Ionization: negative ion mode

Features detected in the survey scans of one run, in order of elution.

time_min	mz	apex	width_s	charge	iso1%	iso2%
4.74	102.953	1.9e1	7	-	-	-
4.74	134.990	1.8e1	5	-	-	-
4.75	555.226	2.3e1	5	-	-	-
4.75	816.206	1.1e1	5	-	-	-
4.75	190.927	8.1e0	4	-	-	-
4.76	162.981	1.2e1	3	-	-	-
4.76	118.990	6.1e0	6	-	-	-
4.77	101.943	5.6e0	7	-	-	-
4.78	103.921	1.0e1	4	-	-	-
4.79	632.090	1.6e1	4	-	-	-
4.79	206.973	1.4e1	5	-	-	-
4.79	601.116	7.7e0	3	-	-	-
4.79	674.093	3.0e0	3	-	-	-
4.80	102.949	2.1e1	19	-	-	-
4.80	983.360	8.1e0	4	-	-	-
4.80	814.304	4.1e0	4	-	-	-
4.82	341.102	2.7e1	4	-	-	-
4.83	753.222	1.1e1	6	-	-	-
4.83	983.360	8.1e0	4	-	-	-
4.83	100.934	7.1e0	10	-	-	-
4.85	117.927	4.1e0	5	-	-	-
4.88	1125.027	2.1e1	5	-	-	-
4.88	1375.347	1.3e1	3	-	-	-
4.89	479.991	3.3e1	4	-	-	-
4.89	1128.053	2.9e1	4	-	-	-
4.89	422.997	2.9e1	4	-	-	-
4.89	742.067	2.5e1	3	-	-	-
4.89	889.285	1.7e1	4	-	-	-
4.89	379.043	1.1e1	5	-	-	-
4.90	741.079	3.1e1	5	-	-	-
4.90	505.136	2.5e1	5	-	-	-
4.90	848.978	2.2e1	5	-	-	-
4.90	504.160	1.3e1	5	-	-	-
4.90	745.063	2.2e1	5	-	-	-
4.90	859.005	1.9e1	5	-	-	-
4.90	151.038	1.8e1	3	-	-	-
4.90	121.029	1.6e1	3	-	-	-
4.90	585.122	1.0e1	3	-	-	-
4.90	773.059	7.1e0	4	-	-	-
4.91	489.969	1.9e1	6	-	-	-
